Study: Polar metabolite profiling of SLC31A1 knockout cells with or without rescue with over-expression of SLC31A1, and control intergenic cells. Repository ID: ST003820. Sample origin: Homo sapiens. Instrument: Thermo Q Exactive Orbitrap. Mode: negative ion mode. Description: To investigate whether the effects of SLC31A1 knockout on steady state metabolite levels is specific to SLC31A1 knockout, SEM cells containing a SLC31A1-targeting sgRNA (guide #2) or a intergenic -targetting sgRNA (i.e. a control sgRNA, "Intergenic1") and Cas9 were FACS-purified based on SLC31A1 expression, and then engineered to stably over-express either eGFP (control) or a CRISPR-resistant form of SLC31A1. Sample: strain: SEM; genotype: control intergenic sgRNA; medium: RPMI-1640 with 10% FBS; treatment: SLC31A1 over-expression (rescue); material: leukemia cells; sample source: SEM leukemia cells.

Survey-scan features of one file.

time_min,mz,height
9.54,144.067,6.6e5
9.54,398.955,5.0e5
9.54,277.996,4.3e5
9.54,276.016,4.2e5
9.54,351.037,4.0e5
9.54,321.986,3.7e5
9.54,496.886,3.5e5
9.56,186.004,4.9e5
9.58,261.073,2.9e6
9.58,287.982,5.7e5
9.59,366.988,1.1e6
9.59,154.947,7.4e5
9.59,170.046,6.3e5
9.59,258.985,3.9e5
9.59,416.947,3.7e5
9.59,229.986,3.1e5
9.62,172.958,1.9e6
9.62,277.943,9.0e5
9.62,193.035,3.4e5
9.62,382.024,3.1e5
9.62,103.999,2.9e5
9.62,274.881,2.6e5
9.62,154.996,2.6e5
9.64,273.883,5.6e5
9.65,272.883,2.4e6
9.65,195.906,1.3e6
9.65,122.025,6.8e5
9.65,198.954,4.9e5
9.65,403.942,4.8e5
9.65,444.966,4.1e5
9.65,196.903,3.7e5
9.65,350.861,2.7e5
9.65,332.976,2.6e5
9.66,625.950,2.1e6
9.66,563.985,6.0e5
9.67,329.902,2.3e6
9.67,460.961,2.3e6
9.67,185.987,1.6e6
9.67,243.062,1.1e6
9.67,535.028,8.1e5
9.67,175.025,7.5e5
9.67,279.036,5.5e5
9.67,236.988,5.3e5
9.67,426.955,5.0e5
9.67,232.925,4.9e5
9.67,192.911,4.4e5
9.67,495.893,4.4e5
9.67,460.031,3.5e5
9.67,627.982,2.8e5
9.67,173.957,2.6e5
9.69,229.046,3.2e6
9.69,562.056,6.2e5
9.69,396.998,5.8e5
9.69,375.998,3.2e5
9.70,177.040,6.5e5
9.70,390.982,6.3e5
9.70,197.979,4.5e5
9.70,192.023,4.3e5
9.70,422.004,4.3e5
9.70,235.046,3.7e5
9.73,233.030,2.3e6
9.73,309.019,7.3e5
9.73,372.971,6.0e5
9.73,197.977,5.3e5
9.73,125.900,3.9e5
9.73,245.078,3.1e5
9.73,209.030,3.1e5
9.73,309.047,2.7e5
9.75,130.051,3.3e6
9.75,78.959,1.4e6
9.75,321.046,1.0e6
9.75,216.051,9.3e5
9.75,229.959,5.5e5
9.75,219.051,5.1e5
9.75,294.994,4.0e5
9.75,136.994,3.9e5
9.75,200.986,3.5e5
9.75,236.031,3.3e5
9.75,314.052,3.1e5
9.75,273.025,3.0e5
9.75,275.093,2.8e5
9.77,259.057,5.2e5
9.78,189.040,2.4e6
9.78,183.971,1.4e6
9.78,263.041,9.7e5
9.78,172.061,5.4e5
9.78,237.124,5.0e5
9.78,305.052,5.0e5
9.78,246.043,4.8e5
9.78,130.087,4.6e5
9.78,172.025,4.6e5
9.78,259.046,4.5e5
9.78,323.062,4.4e5
9.78,201.981,4.0e5
9.78,202.036,3.5e5
9.78,226.036,3.5e5
9.78,102.020,3.5e5
9.78,276.073,3.3e5
9.78,232.046,3.2e5
9.78,383.084,3.1e5
